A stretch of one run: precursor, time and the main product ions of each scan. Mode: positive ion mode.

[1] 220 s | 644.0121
644.005   100, 602.021   64, 603.018   25, 577.035   12, 373.963   10, 639.972   10, 254.936   9, 562.013   9, 500.005   9, 393.966   8

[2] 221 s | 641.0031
602.027   100, 640.996   23, 582.025   19, 518.004   14, 603.020   12, 604.047   11, 328.002   7, 272.850   6, 540.015   6, 500.037   6

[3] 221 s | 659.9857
602.024   100, 540.001   15, 212.907   12, 612.939   12, 476.053   11, 555.963   11, 318.770   10, 393.981   10, 582.013   10, 640.981   10

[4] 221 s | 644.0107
602.023   100, 644.013   95, 603.022   20, 639.990   20, 183.029   19, 582.005   18, 640.997   17, 639.961   17, 619.964   17, 617.973   16

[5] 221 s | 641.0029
602.029   100, 641.002   29, 540.005   15, 603.040   14, 393.971   11, 571.188   9, 603.004   8, 419.167   7, 538.994   6, 631.011   6

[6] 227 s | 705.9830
644.022   100, 602.044   35, 377.034   17, 645.017   14, 687.007   13, 685.981   12, 267.911   11, 106.907   10, 645.044   10, 524.691   10

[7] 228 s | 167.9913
135.011   100, 136.020   94, 167.992   79, 124.018   61, 109.005   25, 105.034   21, 125.016   16, 140.977   16, 127.005   11, 111.003   11

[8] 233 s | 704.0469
644.014   100, 645.015   37, 602.023   25, 519.993   15, 320.987   14, 136.971   13, 412.982   13, 582.012   12, 212.945   11, 625.011   11

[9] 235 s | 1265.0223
644.008   100, 645.008   14, 1226.935   13, 828.310   10, 797.951   10, 221.072   8, 1151.138   8, 580.849   8, 581.927   7, 612.746   7

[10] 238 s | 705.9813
644.014   100, 705.977   47, 645.010   25, 602.029   25, 538.006   20, 622.046   19, 646.015   19, 416.774   17, 133.076   16, 603.021   14

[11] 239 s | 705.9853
644.018   100, 602.020   25, 645.014   24, 622.030   16, 541.994   15, 623.027   15, 159.003   14, 216.946   13, 378.790   11, 584.915   11

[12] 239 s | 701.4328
644.012   100, 133.082   16, 287.002   9, 467.221   8, 645.014   8, 697.950   8, 454.815   8, 522.942   8, 295.100   7, 627.955   6

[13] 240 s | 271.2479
212.198   100, 271.248   40, 123.120   32, 254.216   26, 114.098   17, 213.203   12, 102.071   11, 109.966   10, 159.155   9, 160.920   8

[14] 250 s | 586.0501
558.015   100, 475.989   35, 586.051   27, 455.983   20, 215.997   19, 393.984   17, 232.127   16, 236.059   14, 342.212   13, 507.005   11

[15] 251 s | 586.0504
558.016   100, 586.043   43, 314.734   16, 496.010   16, 496.985   14, 154.939   14, 559.062   14, 101.993   13, 456.013   13, 393.958   12

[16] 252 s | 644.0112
602.025   100, 644.010   75, 603.041   35, 102.069   23, 619.952   19, 354.110   17, 170.966   16, 561.997   16, 640.999   14, 373.974   14

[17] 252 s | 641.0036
602.027   100, 603.030   14, 177.112   12, 133.085   11, 199.120   9, 582.017   8, 619.966   6, 602.133   6, 500.915   5, 269.900   5

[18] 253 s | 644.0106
602.020   100, 644.011   79, 641.495   18, 542.016   18, 177.114   17, 476.983   14, 280.977   12, 582.012   12, 619.995   11, 274.932   11

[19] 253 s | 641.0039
602.024   100, 133.082   50, 477.992   15, 603.029   12, 540.038   10, 523.273   9, 455.973   9, 582.025   8, 519.994   8, 483.005   8

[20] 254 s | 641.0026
602.026   100, 640.993   16, 603.011   14, 601.953   11, 289.991   10, 307.092   10, 327.192   9, 582.004   9, 321.996   9, 513.023   9

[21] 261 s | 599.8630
133.083   100, 372.703   26, 177.103   23, 569.321   17, 143.008   16, 581.313   15, 218.099   15, 596.835   15, 214.949   15, 117.092   14

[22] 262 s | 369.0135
320.993   100, 310.977   78, 258.981   75, 319.990   71, 141.059   66, 230.807   64, 311.945   57, 249.897   57, 249.145   47, 315.883   47

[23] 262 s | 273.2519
212.199   100, 213.201   12, 155.141   11, 137.131   9, 95.083   7, 207.022   4, 214.206   4, 96.097   3, 273.251   3, 177.123   3

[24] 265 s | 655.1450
133.085   100, 177.110   61, 221.136   56, 146.092   40, 210.115   38, 199.123   33, 207.130   27, 117.098   25, 188.099   22, 326.857   21

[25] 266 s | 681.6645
133.083   100, 177.111   68, 221.134   51, 146.095   40, 102.066   28, 558.501   22, 134.086   21, 622.033   21, 246.133   19, 240.107   19

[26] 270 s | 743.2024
177.111   100, 133.082   76, 166.090   35, 448.011   35, 705.979   32, 192.034   29, 731.202   28, 473.252   27, 307.173   26, 339.158   26

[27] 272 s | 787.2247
133.083   100, 177.108   95, 265.161   29, 159.098   24, 102.067   23, 164.107   21, 176.094   17, 355.254   17, 188.084   16, 194.148   16

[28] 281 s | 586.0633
133.083   100, 177.110   76, 558.012   43, 166.090   29, 102.065   26, 221.135   24, 117.087   24, 549.294   23, 196.081   22, 269.132   22

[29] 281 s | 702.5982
644.013   100, 133.084   82, 146.090   56, 177.111   54, 645.013   29, 124.078   23, 221.136   20, 222.140   20, 188.103   19, 618.493   17

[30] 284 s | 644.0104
602.037   100, 133.086   23, 603.028   15, 582.028   15, 309.991   12, 381.195   11, 181.061   10, 638.001   9, 177.111   9, 554.222   9

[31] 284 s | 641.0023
602.029   100, 603.020   40, 641.000   26, 177.111   25, 582.007   20, 124.082   16, 133.080   14, 351.303   13, 540.011   12, 389.087   11

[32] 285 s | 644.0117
602.021   100, 644.010   99, 133.080   25, 331.158   18, 639.954   18, 603.052   17, 524.767   16, 432.884   13, 310.989   13, 637.964   13

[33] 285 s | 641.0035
602.021   100, 603.037   33, 133.084   25, 640.998   19, 444.161   18, 523.545   17, 221.134   17, 131.069   16, 177.123   15, 575.009   14

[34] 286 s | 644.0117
602.024   100, 644.006   56, 133.081   32, 639.973   21, 538.039   15, 240.104   13, 469.767   13, 177.103   12, 308.989   12, 456.985   11

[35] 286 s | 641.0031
602.026   100, 603.026   37, 518.003   30, 542.003   22, 623.041   22, 582.013   20, 369.029   16, 122.989   16, 391.129   15, 432.181   15

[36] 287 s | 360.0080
162.124   100, 133.084   56, 121.102   17, 316.115   14, 293.726   13, 357.027   13, 137.130   12, 163.079   11, 268.009   10, 180.134   10

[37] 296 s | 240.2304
240.228   100, 183.172   20, 178.120   12, 179.117   11, 184.173   8, 119.090   6, 166.164   4, 127.838   4, 120.996   4, 148.076   4

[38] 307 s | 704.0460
644.005   100, 602.014   56, 410.294   18, 154.928   18, 266.114   18, 472.257   18, 353.216   16, 321.899   15, 665.180   15, 542.003   14

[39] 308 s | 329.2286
329.230   100, 230.981   13, 250.939   13, 197.129   13, 200.125   12, 261.083   11, 120.042   10, 276.058   10, 213.123   9, 98.981   8

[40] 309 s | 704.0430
644.014   100, 685.953   23, 350.935   18, 423.011   17, 592.759   15, 600.389   14, 452.849   11, 428.006   11, 562.023   11, 539.003   10

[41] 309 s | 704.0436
644.012   100, 562.020   19, 585.215   16, 646.014   15, 102.060   14, 420.901   14, 100.948   14, 645.020   14, 563.222   13, 657.981   13

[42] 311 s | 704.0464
644.015   100, 178.171   17, 582.014   14, 553.018   14, 602.019   14, 341.016   11, 404.083   10, 218.909   10, 366.102   10, 371.959   9

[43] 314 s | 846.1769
644.005   100, 523.475   15, 369.215   14, 122.999   13, 630.011   13, 504.574   10, 225.140   10, 304.153   10, 131.069   9, 645.027   9

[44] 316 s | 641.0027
602.016   100, 582.025   21, 385.164   20, 217.098   17, 388.903   17, 304.108   16, 388.929   16, 376.758   15, 335.081   14, 214.157   14

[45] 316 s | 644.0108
602.021   100, 644.006   72, 605.008   19, 542.024   19, 200.124   17, 603.044   16, 518.009   15, 248.914   15, 310.996   15, 366.984   14

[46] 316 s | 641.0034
602.025   100, 641.000   55, 337.107   28, 519.129   24, 170.048   22, 329.157   20, 405.952   18, 394.272   18, 619.082   18, 334.074   16

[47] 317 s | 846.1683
644.015   100, 225.142   37, 445.195   20, 230.949   20, 110.069   19, 460.781   18, 261.117   17, 521.024   16, 622.042   15, 295.195   15

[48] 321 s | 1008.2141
622.033   100, 605.514   14, 365.159   12, 420.870   11, 320.807   11, 903.022   10, 623.026   10, 962.577   10, 327.846   10, 387.194   10

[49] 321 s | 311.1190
311.116   100, 265.133   12, 234.076   12, 256.113   10, 217.082   9, 111.001   9, 203.101   7, 284.101   7, 233.078   7, 267.093   6

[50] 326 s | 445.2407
155.066   100, 217.106   48, 173.083   21, 214.963   16, 397.234   15, 231.990   14, 256.165   14, 190.954   13, 247.057   13, 285.056   13

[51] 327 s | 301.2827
240.230   100, 268.258   19, 241.240   16, 147.114   14, 184.168   13, 269.267   10, 245.106   9, 248.118   9, 242.238   8, 229.106   8

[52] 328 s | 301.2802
268.261   100, 240.228   48, 269.258   22, 241.236   8, 194.191   7, 268.217   7, 127.140   6, 165.976   6, 261.160   5, 299.298   5

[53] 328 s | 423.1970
423.194   100, 216.867   23, 124.018   12, 304.973   9, 324.949   8, 365.186   8, 243.153   8, 304.163   7, 364.673   7, 286.825   7

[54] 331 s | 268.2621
268.260   100, 211.200   10, 95.085   8, 111.115   7, 123.107   6, 240.237   6, 184.829   5, 202.098   5, 252.103   3

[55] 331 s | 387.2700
387.271   100, 136.920   28, 190.949   12, 316.979   9, 265.150   8, 249.021   8, 172.936   6, 168.861   6, 209.078   6, 343.159   5

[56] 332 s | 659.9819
268.262   100, 329.313   38, 269.265   22, 330.317   6, 542.283   3, 149.085   3, 311.078   3, 290.255   3, 352.950   3, 165.145   2

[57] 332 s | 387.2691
387.268   100, 215.038   16, 136.904   11, 139.005   11, 137.920   11, 218.116   10, 192.146   10, 146.103   10, 248.887   10, 329.105   7

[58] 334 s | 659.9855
268.263   100, 329.313   38, 269.267   22, 155.098   7, 602.045   7, 298.990   6, 124.075   6, 330.316   5, 269.310   5, 361.899   5

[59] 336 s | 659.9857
268.267   100, 329.323   28, 602.030   22, 407.058   21, 233.124   18, 563.517   18, 135.078   17, 556.025   16, 306.148   16, 603.312   16

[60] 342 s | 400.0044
233.019   100, 172.941   65, 136.921   46, 115.959   27, 316.976   23, 165.942   23, 167.996   21, 190.953   19, 162.999   18, 159.030   17

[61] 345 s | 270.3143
270.313   100, 158.191   34, 156.173   21, 159.191   19, 199.957   7, 138.099   7, 226.251   6

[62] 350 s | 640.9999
602.025   100, 622.050   45, 641.005   35, 639.306   34, 337.134   28, 323.236   25, 372.991   24, 610.543   23, 366.777   22, 434.729   21

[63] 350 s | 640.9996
602.021   100, 603.033   34, 602.974   21, 518.015   17, 177.946   17, 341.293   17, 454.148   16, 355.179   16, 332.952   15, 97.032   15

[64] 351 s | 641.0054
602.031   100, 520.988   27, 639.308   24, 541.031   22, 604.032   22, 177.113   19, 319.126   19, 227.012   19, 525.072   18, 297.152   18

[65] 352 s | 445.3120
445.311   100, 207.876   12, 111.044   12, 138.920   12, 419.178   12, 201.236   11, 268.128   10, 136.925   9, 259.037   9, 319.109   9

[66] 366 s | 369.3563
369.355   100, 310.309   88, 114.100   38, 352.330   30, 311.314   28, 199.957   15, 352.977   12, 166.980   11, 311.188   11, 364.110   11

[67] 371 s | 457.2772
457.275   100, 154.930   17, 369.165   15, 190.018   11, 351.159   11, 351.134   11, 136.920   10, 142.095   10, 198.942   10, 263.047   10

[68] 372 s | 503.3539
503.360   100, 267.090   10, 214.006   10, 395.966   9, 97.985   9, 323.076   8, 147.108   8, 306.164   8, 266.103   8, 280.082   8

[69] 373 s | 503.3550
503.353   100, 284.159   10, 313.274   9, 290.959   9, 327.780   9, 293.125   8, 125.057   7, 257.125   7, 333.133   6, 325.226   6

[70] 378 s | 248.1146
203.024   100, 185.014   65, 167.020   41, 138.057   37, 221.033   37, 101.065   36, 159.034   31, 166.995   30, 177.040   28, 168.989   27

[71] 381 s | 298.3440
298.343   100, 186.219   13, 141.962   9, 158.186   9, 232.933   7, 184.214   7, 196.851   6, 116.052   6, 159.192   5, 156.173   5

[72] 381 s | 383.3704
324.324   100, 366.347   35, 322.309   19, 114.100   16, 341.354   13, 97.074   12, 323.338   11, 323.304   10, 212.957   9, 153.157   8

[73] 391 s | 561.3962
561.401   100, 292.908   16, 179.135   12, 218.856   12, 468.192   11, 559.314   10, 459.311   10, 435.944   9, 363.141   8, 439.237   8

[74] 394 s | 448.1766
404.186   100, 448.173   44, 248.159   13, 406.173   13, 359.077   12, 116.984   12, 276.126   12, 258.052   12, 383.147   11, 405.188   9

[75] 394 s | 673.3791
173.079   100, 401.213   30, 217.103   26, 111.046   22, 383.197   22, 155.064   18, 239.096   17, 445.237   15, 520.032   14, 211.133   13

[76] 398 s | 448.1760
448.177   100, 404.191   38, 173.134   23, 405.189   12, 185.132   10, 232.037   8, 260.015   7, 255.211   6, 174.133   5, 369.288   4

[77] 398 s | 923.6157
323.197   100, 341.208   74, 324.200   22, 342.211   15, 325.202   3, 320.195   3, 343.214   2

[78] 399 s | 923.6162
323.195   100, 341.207   82, 324.201   23, 342.209   18, 341.163   3, 320.710   3, 921.997   3, 329.194   3, 298.198   2, 343.210   2

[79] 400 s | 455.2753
455.278   100, 393.190   12, 155.015   8, 357.171   8, 308.158   8, 151.978   7, 190.156   7, 193.008   7, 357.068   7, 416.231   7

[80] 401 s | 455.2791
393.185   100, 339.167   65, 109.070   46, 357.166   37, 411.208   35, 155.019   34, 353.114   33, 417.211   32, 153.087   31, 267.122   31

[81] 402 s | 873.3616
448.170   100, 449.172   41, 404.177   15, 450.171   11, 471.236   10, 604.646   9, 311.256   8, 405.191   7, 447.184   6, 753.133   6

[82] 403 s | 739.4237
739.424   100, 177.112   11, 453.072   5, 97.067   5, 243.117   5, 117.091   5, 358.172   5, 356.243   4, 463.095   4, 173.136   4

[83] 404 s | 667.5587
622.034   100, 115.086   26, 623.030   21, 455.983   12, 369.320   11, 352.291   9, 351.297   7, 558.024   6, 426.080   5, 113.071   5

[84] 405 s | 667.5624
622.026   100, 115.084   21, 623.029   20, 369.315   17, 624.045   10, 351.290   8, 387.316   8, 353.286   7, 352.289   6, 667.553   5

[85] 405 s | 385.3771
324.329   100, 359.123   11, 342.120   11, 165.072   8, 164.981   7, 350.176   7, 97.111   7, 323.652   6, 123.115   6, 179.060   6

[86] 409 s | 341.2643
191.141   100, 341.263   52, 192.144   18, 325.210   15, 175.112   13, 257.264   7, 187.085   6, 327.221   5, 171.985   5, 136.080   4

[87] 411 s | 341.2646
191.140   100, 341.262   59, 192.145   18, 175.108   16, 252.113   11, 256.269   10, 259.120   9, 256.307   9, 241.061   8, 149.089   8

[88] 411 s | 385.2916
385.293   100, 324.326   50, 325.328   12, 208.134   11, 325.207   11, 326.332   8, 341.119   8, 179.075   7, 260.192   7, 144.008   6

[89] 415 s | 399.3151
359.200   100, 277.967   88, 318.983   80, 115.957   79, 397.239   75, 350.128   69, 229.919   67, 397.214   64, 375.952   63, 171.078   62

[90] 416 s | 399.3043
399.306   100, 228.969   11, 115.957   10, 359.186   10, 181.114   9, 363.875   9, 214.083   8, 142.938   7, 355.955   7, 239.049   6

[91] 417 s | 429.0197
262.035   100, 167.990   51, 263.041   19, 234.038   15, 232.062   11, 168.998   10, 411.243   8, 128.022   8, 191.056   8, 224.151   7

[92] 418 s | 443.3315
443.332   100, 441.222   20, 242.902   11, 271.159   10, 190.118   10, 391.213   9, 371.191   8, 133.013   8, 299.100   8, 165.049   8

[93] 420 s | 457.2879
457.288   100, 131.084   14, 141.066   13, 189.085   12, 206.116   11, 201.025   11, 236.187   11, 275.199   9, 443.158   9, 190.122   9

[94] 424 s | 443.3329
443.331   100, 441.226   21, 169.083   10, 318.110   9, 313.201   7, 181.127   6, 384.236   6, 254.211   5, 218.189   5, 359.187   4

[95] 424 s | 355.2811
133.060   100, 150.033   66, 189.130   52, 179.995   45, 115.082   44, 147.077   43, 168.985   43, 217.060   38, 183.095   36, 113.076   33

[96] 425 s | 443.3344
443.329   100, 441.234   16, 142.936   16, 306.254   13, 441.184   13, 383.204   10, 183.144   10, 396.223   10, 341.248   9, 234.192   9

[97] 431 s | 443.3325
443.331   100, 167.994   18, 359.144   17, 124.119   11, 150.089   10, 349.150   9, 192.917   9, 109.099   9, 317.074   9, 422.253   8

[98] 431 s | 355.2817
355.281   100, 243.233   15, 132.075   14, 253.232   13, 352.237   11, 163.106   11, 317.177   11, 295.287   10, 214.095   10, 245.227   10

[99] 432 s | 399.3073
399.307   100, 339.163   16, 195.138   13, 274.928   13, 311.322   12, 191.952   11, 283.137   11, 248.916   11, 397.249   10, 270.001   10

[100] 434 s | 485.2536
485.248   100, 120.081   25, 142.939   21, 313.202   16, 357.926   15, 167.993   14, 405.344   13, 269.230   12, 167.101   11, 300.843   11

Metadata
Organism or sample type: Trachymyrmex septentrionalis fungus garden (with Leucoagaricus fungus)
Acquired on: maXis
Setting: North Carolina (colony collection site)
Material: fungus garden
Extract: dichloromethane-methanol 2:1
Latitude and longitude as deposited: 34.39 N, 79.00 W
Health: healthy
Method: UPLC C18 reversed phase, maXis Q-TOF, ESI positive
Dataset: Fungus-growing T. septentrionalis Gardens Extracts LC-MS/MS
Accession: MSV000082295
